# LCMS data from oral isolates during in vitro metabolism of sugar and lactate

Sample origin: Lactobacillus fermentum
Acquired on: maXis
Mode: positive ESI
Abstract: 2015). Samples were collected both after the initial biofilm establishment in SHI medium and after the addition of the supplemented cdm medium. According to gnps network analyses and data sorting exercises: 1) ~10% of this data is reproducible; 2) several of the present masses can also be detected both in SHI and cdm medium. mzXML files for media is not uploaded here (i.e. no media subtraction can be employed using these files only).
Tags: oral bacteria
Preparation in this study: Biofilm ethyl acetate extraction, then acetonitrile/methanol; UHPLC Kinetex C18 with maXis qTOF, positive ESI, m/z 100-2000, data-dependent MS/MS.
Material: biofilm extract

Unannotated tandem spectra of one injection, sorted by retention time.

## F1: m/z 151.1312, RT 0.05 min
mz,intensity
135.104,100
134.097,71
120.080,39
132.004,26
151.132,25
136.111,21
111.012,16
122.060,13
106.065,12
100.955,12

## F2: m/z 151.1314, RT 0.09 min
mz,intensity
135.104,100
134.096,54
151.130,34
120.082,15
136.107,13
110.978,7
128.019,4
123.098,4
106.065,4
132.007,4

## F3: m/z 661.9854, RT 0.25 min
mz,intensity
659.980,100
661.982,14
364.926,8
622.022,8
524.481,7
625.372,6
576.760,6
340.971,6
637.976,6
375.167,5

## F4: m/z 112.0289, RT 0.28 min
mz,intensity
110.060,100
96.009,44
109.936,18
93.045,17
112.031,16
103.023,8

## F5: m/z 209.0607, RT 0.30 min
mz,intensity
115.035,100
117.012,68
112.032,66
142.019,62
110.953,58
165.032,57
104.037,54
114.094,54
153.040,54
161.039,53

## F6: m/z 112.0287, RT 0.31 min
mz,intensity
96.008,100
110.057,45
95.031,27
67.900,19

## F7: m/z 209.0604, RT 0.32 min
mz,intensity
115.036,100
135.023,78
164.984,74
105.012,69
137.047,69
173.036,66
209.061,56
102.007,51
183.147,47
123.025,45

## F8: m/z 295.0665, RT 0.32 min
mz,intensity
159.027,100
131.000,22
205.064,19
221.036,16
247.246,15
156.967,14
191.972,14
163.978,13
171.139,12
200.976,12

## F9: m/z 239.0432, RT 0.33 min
mz,intensity
177.992,100
164.983,77
163.975,37
116.962,25
145.962,25
146.971,19
112.026,17
115.955,17
193.057,17
150.991,16

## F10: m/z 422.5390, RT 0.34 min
mz,intensity
377.018,100
131.001,77
149.012,69
221.034,38
177.997,33
232.972,31
313.079,30
331.048,28
264.009,27
137.045,27

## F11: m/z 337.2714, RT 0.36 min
mz,intensity
337.269,100
131.006,23
244.032,18
137.045,17
243.026,16
218.973,15
261.041,15
175.014,15
211.030,14
167.970,13

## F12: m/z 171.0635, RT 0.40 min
mz,intensity
171.062,100
152.071,43
134.060,33
112.028,23
131.000,16
153.038,14
128.983,14
132.004,12
169.096,11
88.018,10

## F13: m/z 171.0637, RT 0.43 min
mz,intensity
171.061,100
152.070,26
134.058,17
112.027,16
119.018,9
150.016,9
121.033,9
133.013,9
149.010,9
98.981,8

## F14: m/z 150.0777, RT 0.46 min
mz,intensity
135.104,100
134.096,57
150.078,42
120.081,18
108.041,16
136.108,16
93.079,8
118.068,7
136.015,7
105.075,6

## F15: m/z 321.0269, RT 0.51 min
mz,intensity
171.062,100
172.070,19
157.015,17
191.015,7
271.093,6
171.100,6
233.049,6
202.997,6
301.026,6
232.019,6

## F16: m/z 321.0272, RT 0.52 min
mz,intensity
171.063,100
172.065,22
257.039,12
275.052,9
261.049,7
264.029,7
179.036,7
319.096,6
291.018,6
141.957,6

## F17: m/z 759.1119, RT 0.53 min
mz,intensity
622.025,100
138.093,30
121.065,28
623.033,14
122.070,10
558.011,10
190.986,6
342.343,6
581.588,6
222.091,6

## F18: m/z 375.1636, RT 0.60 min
mz,intensity
221.089,100
221.031,26
283.060,24
130.999,18
237.054,17
100.997,14
165.004,13
373.124,13
131.016,12
345.103,12

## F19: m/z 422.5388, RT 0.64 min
mz,intensity
221.088,100
377.016,89
367.322,57
331.095,57
203.019,54
290.007,53
211.152,52
239.990,52
382.313,51
269.934,50

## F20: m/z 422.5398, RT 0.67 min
mz,intensity
377.021,100
331.211,70
332.655,68
169.104,67
181.036,65
193.996,65
403.251,64
278.144,63
303.091,63
239.047,61

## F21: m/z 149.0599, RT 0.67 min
mz,intensity
135.104,100
134.096,26
120.080,16
136.105,10
132.002,7
131.050,7
119.071,7
131.002,7
107.072,6
102.047,6

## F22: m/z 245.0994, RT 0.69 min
mz,intensity
245.099,100
181.096,86
120.079,35
125.070,22
227.084,17
166.085,16
153.102,12
204.971,11
197.076,11
181.063,11

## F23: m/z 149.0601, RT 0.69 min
mz,intensity
135.104,100
134.096,81
132.005,26
136.104,20
118.063,20
120.081,17
110.007,16
128.989,13
107.049,12
121.086,11

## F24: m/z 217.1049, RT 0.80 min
mz,intensity
217.103,100
177.004,22
167.120,14
112.989,13
135.009,11
166.039,11
195.019,11
170.921,11
181.079,10
132.002,10

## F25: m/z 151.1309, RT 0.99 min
mz,intensity
135.104,100
134.095,32
151.130,23
136.105,12
131.004,9
120.080,9
148.119,8
149.058,7
110.974,7
118.061,7

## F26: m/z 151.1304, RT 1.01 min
mz,intensity
135.104,100
151.130,59
120.080,28
136.105,21
134.096,18
132.002,13
121.094,12
103.041,10
97.019,9
131.007,8

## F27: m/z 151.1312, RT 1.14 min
mz,intensity
135.104,100
134.097,39
151.131,38
122.093,17
120.083,14
148.113,14
132.004,11
106.067,10
131.011,10
149.014,8

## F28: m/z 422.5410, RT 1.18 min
mz,intensity
131.001,100
377.019,94
134.977,71
258.954,67
112.989,59
135.000,53
268.038,53
284.076,52
316.015,49
181.095,48

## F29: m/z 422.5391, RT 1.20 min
mz,intensity
377.013,100
302.108,53
306.023,45
378.021,43
241.945,43
253.022,43
304.118,43
333.952,43
386.026,43
159.009,41

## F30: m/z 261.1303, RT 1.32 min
mz,intensity
261.129,100
220.048,15
158.059,14
214.042,14
157.919,13
195.073,12
232.991,12
148.037,12
171.111,12
173.009,12

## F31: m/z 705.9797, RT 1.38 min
mz,intensity
644.007,100
645.022,37
622.030,23
613.973,21
530.992,16
685.056,15
374.150,14
457.993,14
462.506,14
482.067,14

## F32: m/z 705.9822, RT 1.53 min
mz,intensity
644.009,100
705.978,22
622.026,19
616.955,14
391.949,13
645.013,12
367.955,11
357.043,11
591.005,10
396.949,10

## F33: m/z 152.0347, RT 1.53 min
mz,intensity
150.128,100
135.103,57
134.097,20
94.063,9
132.001,8
122.018,8
112.008,8
123.093,8
124.023,7
136.071,7

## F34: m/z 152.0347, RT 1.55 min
mz,intensity
150.127,100
135.103,56
120.080,21
136.107,19
122.053,11
111.016,11
128.013,11
120.027,11
123.091,11
134.016,10

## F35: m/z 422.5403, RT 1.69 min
mz,intensity
131.003,100
377.013,99
223.940,67
197.974,67
386.010,58
340.982,56
237.229,53
321.105,52
158.933,50
245.940,49

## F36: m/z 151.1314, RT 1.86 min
mz,intensity
135.104,100
134.097,51
120.086,19
111.981,13
135.046,10
106.065,9
136.106,9
118.033,9
93.070,9
121.092,8

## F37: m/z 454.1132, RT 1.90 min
mz,intensity
261.122,100
136.074,22
193.990,19
317.243,18
380.091,18
319.203,16
380.470,14
209.954,13
165.965,13
233.039,12

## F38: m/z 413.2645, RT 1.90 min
mz,intensity
219.109,100
413.263,15
215.965,11
261.123,11
343.111,10
198.902,10
324.197,10
253.084,10
283.108,9
112.023,9

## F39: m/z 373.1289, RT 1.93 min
mz,intensity
177.007,100
131.002,40
195.016,31
235.073,30
299.094,23
343.116,21
197.124,19
272.090,17
283.104,16
358.013,12

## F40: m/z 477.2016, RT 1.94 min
mz,intensity
283.105,100
284.108,15
299.088,14
317.098,11
219.111,10
477.196,9
235.072,9
281.084,8
253.085,8
289.113,7

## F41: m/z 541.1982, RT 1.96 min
mz,intensity
283.105,100
345.074,15
317.081,13
284.108,13
363.086,13
335.089,12
299.069,9
346.155,6
318.081,5
336.090,3

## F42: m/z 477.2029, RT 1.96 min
mz,intensity
283.105,100
299.090,15
317.101,11
284.108,11
281.079,7
235.074,7
280.096,5
300.087,5
271.097,4
477.197,3

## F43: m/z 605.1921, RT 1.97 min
mz,intensity
280.096,100
335.088,62
410.152,62
299.069,61
345.074,48
410.654,35
363.084,29
378.156,28
318.085,21
300.080,21

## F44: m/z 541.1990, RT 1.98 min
mz,intensity
283.105,100
317.079,14
345.076,14
284.108,12
335.091,11
363.087,9
299.073,8
364.094,4
346.156,4
318.084,3

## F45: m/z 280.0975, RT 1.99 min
mz,intensity
280.096,100
261.117,57
164.979,40
249.124,37
261.056,35
124.116,32
236.106,31
197.026,30
219.112,29
97.995,28

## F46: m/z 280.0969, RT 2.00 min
mz,intensity
280.097,100
253.088,80
219.108,73
261.120,62
177.066,55
198.995,54
198.922,52
175.008,50
181.160,47
170.138,45

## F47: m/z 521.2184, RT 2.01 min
mz,intensity
261.123,100
262.126,16
136.075,12
155.082,7
107.049,5
521.215,3
233.129,3
519.211,2
154.071,2
299.089,2

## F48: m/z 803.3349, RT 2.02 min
mz,intensity
280.097,100
283.105,96
410.153,82
345.075,61
363.085,57
299.067,35
335.089,31
541.197,25
317.081,24
411.154,21

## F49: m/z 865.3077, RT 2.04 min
mz,intensity
605.189,100
345.074,70
363.085,54
606.198,43
299.071,37
364.089,30
607.198,30
317.079,27
318.080,26
335.090,26

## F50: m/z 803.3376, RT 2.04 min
mz,intensity
283.104,100
280.097,94
410.155,60
410.656,45
363.086,30
345.072,20
540.716,18
540.206,18
541.204,17
281.098,17

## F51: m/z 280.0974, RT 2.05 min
mz,intensity
280.098,100
261.121,40
163.007,35
153.065,34
165.032,32
238.058,26
136.080,26
107.048,25
184.070,19
214.036,19

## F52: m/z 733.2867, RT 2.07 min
mz,intensity
644.009,100
473.168,28
473.666,16
231.060,16
339.862,13
622.030,12
149.012,11
232.072,11
640.991,11
222.064,11

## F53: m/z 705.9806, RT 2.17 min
mz,intensity
644.008,100
645.008,25
705.985,19
602.026,15
487.008,14
568.346,14
597.588,12
223.035,12
256.117,11
539.995,11

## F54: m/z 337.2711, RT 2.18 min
mz,intensity
337.270,100
269.019,12
202.050,11
239.010,11
130.065,10
335.263,10
200.863,10
245.993,10
131.002,10
247.039,10

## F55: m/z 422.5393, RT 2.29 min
mz,intensity
377.027,100
309.080,98
288.984,82
247.127,78
330.172,77
253.088,72
357.200,71
217.031,69
243.999,69
131.002,67

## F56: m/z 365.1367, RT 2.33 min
mz,intensity
365.133,100
234.025,21
125.026,16
181.099,16
242.051,16
196.044,15
295.062,15
237.051,15
189.045,15
263.072,15

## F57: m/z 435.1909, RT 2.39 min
mz,intensity
321.120,100
339.133,68
303.111,60
171.032,53
143.037,48
189.042,33
161.048,27
435.191,26
275.115,24
322.126,23

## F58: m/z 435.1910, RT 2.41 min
mz,intensity
321.121,100
303.110,75
143.037,75
339.131,67
153.022,59
171.032,54
189.042,48
161.048,43
207.053,43
229.111,34

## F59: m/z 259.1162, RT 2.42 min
mz,intensity
259.116,100
217.037,18
235.047,15
153.022,13
161.049,13
143.036,13
189.039,8
219.116,7
179.055,7
229.115,6

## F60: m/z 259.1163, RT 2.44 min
mz,intensity
259.114,100
217.034,12
110.975,7
153.022,6
235.047,6
253.061,6
207.052,5
257.246,5
257.131,4
187.130,4

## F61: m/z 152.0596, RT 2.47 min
mz,intensity
150.127,100
135.104,45
134.097,31
136.107,18
110.974,17
120.085,11
122.056,9
121.083,9
107.006,8
147.007,7

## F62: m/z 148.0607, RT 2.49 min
mz,intensity
135.104,100
134.098,57
120.083,31
95.076,18
130.961,18
124.015,16
128.953,16
145.054,16
104.007,14
112.987,13

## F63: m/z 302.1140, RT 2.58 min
mz,intensity
130.065,100
284.105,29
302.112,24
131.071,20
215.024,15
276.960,12
97.042,12
233.042,12
168.032,11
255.137,11

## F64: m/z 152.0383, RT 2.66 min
mz,intensity
150.126,100
135.103,92
120.079,27
134.098,23
136.107,20
105.984,12
137.044,11
95.004,10
108.079,10
146.995,10

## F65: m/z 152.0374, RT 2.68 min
mz,intensity
150.128,100
135.103,80
134.096,41
136.111,19
120.085,17
132.004,12
128.053,10
119.029,10
130.966,9
138.077,9

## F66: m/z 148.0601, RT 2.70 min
mz,intensity
135.104,100
134.095,47
106.003,17
124.015,15
118.065,15
135.144,13
132.005,13
132.061,11
114.970,10
146.063,8

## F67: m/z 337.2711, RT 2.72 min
mz,intensity
337.269,100
295.103,62
245.001,51
153.094,32
317.063,29
299.103,28
335.252,28
116.069,27
131.001,26
146.974,26

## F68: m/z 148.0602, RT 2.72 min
mz,intensity
135.104,100
134.096,35
132.011,12
120.082,11
106.004,10
126.972,10
118.065,10
94.062,9
110.974,9
136.936,7

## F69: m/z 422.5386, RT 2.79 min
mz,intensity
377.015,100
131.001,81
262.895,54
380.971,47
168.001,45
185.921,45
331.215,41
98.979,38
159.044,36
286.126,36

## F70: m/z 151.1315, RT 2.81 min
mz,intensity
135.104,100
134.097,61
151.130,27
136.105,23
120.080,18
137.120,13
115.032,12
107.053,11
128.992,10
108.052,9

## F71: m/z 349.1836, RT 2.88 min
mz,intensity
349.181,100
293.078,18
321.076,15
184.983,14
308.744,11
146.101,11
321.001,10
255.984,10
259.088,10
247.061,9

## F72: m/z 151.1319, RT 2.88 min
mz,intensity
135.103,100
134.096,30
151.133,19
136.107,16
132.004,11
119.069,9
149.119,8
148.107,7
120.000,7
121.092,7

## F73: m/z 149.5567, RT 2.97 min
mz,intensity
135.104,100
134.096,43
120.078,21
132.003,19
105.059,9
138.051,9
140.039,9
97.993,8
136.105,8
134.058,8

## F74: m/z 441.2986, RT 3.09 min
mz,intensity
233.126,100
251.137,16
234.128,13
344.190,4
211.141,3
161.025,2
288.045,2
344.700,2
275.088,2
162.054,2

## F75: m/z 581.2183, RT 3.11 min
mz,intensity
371.079,100
177.022,45
223.029,39
211.144,27
159.012,27
205.017,25
415.153,25
372.080,24
389.091,21
433.163,18

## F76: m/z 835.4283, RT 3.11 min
mz,intensity
415.152,100
625.289,86
433.164,77
369.147,43
626.295,39
387.159,33
416.158,26
434.167,23
370.152,14
388.157,13

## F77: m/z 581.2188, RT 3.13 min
mz,intensity
371.079,100
211.145,54
177.021,54
223.026,47
389.088,44
575.086,44
205.016,39
415.151,38
159.014,37
433.164,32

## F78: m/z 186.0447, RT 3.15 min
mz,intensity
177.023,100
121.023,71
103.054,67
159.012,55
112.018,54
103.014,29
105.070,29
130.027,26
140.034,25
131.046,19

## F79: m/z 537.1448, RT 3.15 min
mz,intensity
371.080,100
177.022,63
159.011,24
223.027,24
372.084,23
205.017,21
389.088,20
353.067,13
195.032,12
241.037,11

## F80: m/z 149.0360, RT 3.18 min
mz,intensity
135.104,100
134.095,35
120.081,22
107.047,20
104.058,19
103.055,13
135.039,10
120.024,9
147.058,9
126.041,8

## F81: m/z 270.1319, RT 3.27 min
mz,intensity
270.130,100
211.143,16
248.123,10
131.003,9
143.065,7
232.177,6
149.029,6
244.973,6
177.004,6
257.130,6

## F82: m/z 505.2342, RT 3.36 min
mz,intensity
313.105,100
295.097,58
331.118,50
505.230,42
267.101,30
285.111,26
315.099,20
303.119,19
297.069,18
307.106,16

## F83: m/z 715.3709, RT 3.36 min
mz,intensity
313.108,100
505.232,86
331.117,72
295.096,71
506.233,54
523.240,44
524.240,20
332.117,19
303.120,18
268.103,16

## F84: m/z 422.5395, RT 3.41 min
mz,intensity
131.002,100
211.139,75
377.012,33
331.201,26
185.143,25
377.190,24
254.925,23
375.010,23
360.208,22
195.078,22

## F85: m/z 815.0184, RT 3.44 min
mz,intensity
644.007,100
198.053,23
722.970,21
645.008,19
622.021,17
723.971,11
614.954,11
304.997,10
454.457,10
183.147,10

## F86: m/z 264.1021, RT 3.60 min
mz,intensity
262.095,100
264.102,71
142.043,41
217.080,23
248.089,20
115.034,19
177.008,18
217.116,18
221.042,18
245.063,18

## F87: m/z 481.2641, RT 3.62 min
mz,intensity
481.259,100
291.001,17
391.117,15
297.082,15
305.115,13
335.065,13
242.968,13
193.085,12
227.096,12
205.099,12

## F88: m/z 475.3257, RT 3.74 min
mz,intensity
475.323,100
219.097,16
393.029,15
198.081,15
331.005,15
353.023,14
414.267,14
283.108,14
175.085,14
245.132,13

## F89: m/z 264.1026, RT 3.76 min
mz,intensity
264.101,100
245.127,13
138.057,8
120.078,7
190.058,7
154.073,6
160.052,6
159.011,5
91.055,5
199.061,5

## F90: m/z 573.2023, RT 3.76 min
mz,intensity
301.085,100
329.079,98
283.074,82
319.095,61
347.090,52
302.086,31
330.082,23
527.198,20
284.080,16
320.102,16

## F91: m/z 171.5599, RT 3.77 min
mz,intensity
160.052,100
169.056,73
151.047,44
132.006,24
120.045,22
91.057,14
106.032,13
116.048,11
88.015,11
131.050,11

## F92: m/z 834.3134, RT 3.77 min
mz,intensity
345.051,100
590.186,85
317.056,83
364.081,57
346.066,41
543.166,39
299.048,32
591.195,31
301.083,30
589.171,23

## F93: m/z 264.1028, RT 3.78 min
mz,intensity
264.102,100
199.062,11
245.130,9
169.056,7
138.060,6
160.051,6
124.043,5
142.043,4
177.022,4
200.106,3

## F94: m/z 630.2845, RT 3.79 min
mz,intensity
264.100,100
386.163,80
386.660,36
403.089,15
551.217,11
389.166,9
389.667,9
265.109,9
301.087,8
266.101,8

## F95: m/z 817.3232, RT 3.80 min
mz,intensity
329.081,100
573.201,72
301.086,57
347.091,57
283.073,44
348.101,42
319.095,38
330.085,37
527.193,31
452.548,24

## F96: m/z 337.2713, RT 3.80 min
mz,intensity
337.270,100
136.075,26
291.062,17
185.019,15
335.246,15
219.081,15
331.215,14
332.219,13
222.961,13
258.077,13

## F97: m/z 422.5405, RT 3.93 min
mz,intensity
213.164,100
170.962,82
377.024,74
195.076,71
206.104,70
319.093,70
386.016,70
327.016,68
226.961,67
252.041,67

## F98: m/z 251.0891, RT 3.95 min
mz,intensity
251.087,100
249.109,15
247.058,13
165.980,12
156.081,11
144.978,10
149.010,10
179.063,10
162.093,10
165.055,10

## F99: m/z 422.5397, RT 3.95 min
mz,intensity
377.012,100
255.214,49
311.067,44
367.024,42
182.085,39
267.025,39
371.073,39
134.996,38
331.208,37
214.027,37

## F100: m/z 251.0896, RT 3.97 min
mz,intensity
251.089,100
175.088,18
131.003,15
211.065,15
249.116,14
244.052,14
202.036,14
145.097,13
194.001,13
209.982,13
